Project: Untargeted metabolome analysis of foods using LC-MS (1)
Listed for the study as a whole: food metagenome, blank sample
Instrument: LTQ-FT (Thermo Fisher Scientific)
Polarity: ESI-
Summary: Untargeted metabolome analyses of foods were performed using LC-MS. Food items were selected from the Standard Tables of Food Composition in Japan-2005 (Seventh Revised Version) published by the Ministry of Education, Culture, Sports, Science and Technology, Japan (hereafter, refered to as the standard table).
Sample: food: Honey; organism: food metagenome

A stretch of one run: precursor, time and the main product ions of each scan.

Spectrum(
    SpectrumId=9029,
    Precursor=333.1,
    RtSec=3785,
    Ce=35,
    peak_list=[(125.0, 11), (160.9, 6), (209.1, 8), (219.2, 4), (227.2, 14), (236.9, 5), (245.3, 6), (255.1, 7), (261.2, 4), (268.2, 11), (271.1, 23), (286.3, 23), (287.0, 100), (289.1, 13), (297.3, 12), (299.2, 7), (310.5, 7), (314.3, 31), (315.2, 85)]
)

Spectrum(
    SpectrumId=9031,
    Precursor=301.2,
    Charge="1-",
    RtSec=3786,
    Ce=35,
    peak_list=[(221.1, 33), (265.2, 15), (283.2, 100)]
)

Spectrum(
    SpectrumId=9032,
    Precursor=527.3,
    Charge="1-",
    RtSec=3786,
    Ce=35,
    peak_list=[(173.0, 10), (175.2, 8), (179.2, 19), (189.2, 15), (207.2, 63), (214.3, 8), (215.1, 9), (219.4, 22), (226.1, 9), (231.1, 20), (239.5, 7), (241.3, 11), (250.7, 9), (259.4, 25), (305.2, 13), (340.0, 10), (347.3, 9), (351.4, 8), (366.6, 8), (369.5, 13), (381.1, 9), (384.4, 34), (403.4, 62), (406.6, 14), (421.3, 100), (423.1, 6), (424.5, 9), (439.3, 98), (465.5, 49), (467.2, 9), (469.3, 22), (479.3, 10), (481.4, 16), (483.3, 57), (509.2, 38), (510.0, 13)]
)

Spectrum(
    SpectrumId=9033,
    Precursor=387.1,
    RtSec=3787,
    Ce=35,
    peak_list=[(341.1, 100), (343.3, 9), (351.4, 12), (356.5, 11), (368.4, 12), (369.3, 28)]
)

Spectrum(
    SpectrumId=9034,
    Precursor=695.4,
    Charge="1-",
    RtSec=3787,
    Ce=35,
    peak_list=[(352.9, 7), (515.3, 9), (636.6, 10), (649.5, 100), (651.0, 7), (656.0, 6), (677.5, 7)]
)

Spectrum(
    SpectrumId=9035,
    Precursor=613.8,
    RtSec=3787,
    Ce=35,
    peak_list=[(216.9, 11), (235.0, 19), (255.3, 10), (268.2, 11), (269.9, 9), (315.3, 23), (317.3, 28), (340.1, 9), (374.0, 23), (395.3, 8), (419.3, 11), (421.6, 15), (427.3, 6), (437.3, 9), (451.4, 34), (478.4, 24), (481.3, 12), (487.3, 6), (499.4, 6), (505.3, 7), (508.4, 31), (526.0, 49), (527.4, 12), (551.5, 6), (552.3, 9), (553.1, 15), (558.3, 25), (560.1, 56), (568.3, 7), (569.4, 25), (570.5, 10), (577.3, 9), (578.0, 11), (585.1, 10), (592.8, 25), (595.5, 100)]
)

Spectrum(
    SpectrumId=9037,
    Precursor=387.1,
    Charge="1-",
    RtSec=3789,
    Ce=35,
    peak_list=[(322.8, 6), (325.4, 7), (341.1, 100), (343.1, 4), (351.4, 8), (368.4, 12), (369.3, 31)]
)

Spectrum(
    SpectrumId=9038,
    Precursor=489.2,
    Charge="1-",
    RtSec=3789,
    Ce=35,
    peak_list=[(203.3, 4), (261.1, 6), (271.2, 10), (289.2, 6), (315.2, 9), (325.3, 5), (333.2, 51), (351.3, 4), (393.2, 5), (411.3, 14), (443.1, 5), (445.4, 4), (471.3, 100)]
)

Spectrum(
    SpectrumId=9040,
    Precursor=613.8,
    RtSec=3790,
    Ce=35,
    peak_list=[(235.3, 14), (271.3, 11), (293.1, 48), (315.2, 20), (344.6, 11), (357.2, 10), (371.6, 44), (384.5, 15), (388.5, 42), (399.2, 31), (403.1, 26), (416.3, 13), (431.8, 60), (441.0, 32), (454.4, 14), (460.4, 29), (468.1, 31), (483.4, 23), (500.4, 18), (511.1, 51), (517.5, 91), (524.7, 31), (529.1, 44), (536.3, 19), (539.2, 81), (546.8, 13), (556.1, 25), (567.3, 20), (568.0, 18), (569.5, 70), (570.1, 35), (577.5, 50), (578.3, 79), (582.2, 26), (582.9, 32), (595.4, 100)]
)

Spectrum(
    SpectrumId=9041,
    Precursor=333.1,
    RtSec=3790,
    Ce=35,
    peak_list=[(227.0, 5), (255.3, 5), (261.2, 4), (271.1, 6), (273.4, 8), (286.4, 10), (287.1, 100), (289.1, 5), (297.3, 7), (299.0, 7), (304.9, 7), (314.3, 26), (315.2, 60)]
)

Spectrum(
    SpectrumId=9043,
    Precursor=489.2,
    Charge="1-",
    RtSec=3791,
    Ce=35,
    peak_list=[(203.2, 7), (257.2, 4), (261.2, 8), (315.3, 10), (325.3, 9), (333.2, 53), (353.0, 8), (409.4, 5), (411.2, 27), (445.2, 5), (471.2, 100)]
)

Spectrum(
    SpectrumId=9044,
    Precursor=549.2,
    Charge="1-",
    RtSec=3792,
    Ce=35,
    peak_list=[(385.4, 4), (436.6, 4), (461.3, 11), (503.4, 100), (505.4, 6), (507.5, 5), (520.3, 4), (529.4, 7), (530.8, 4)]
)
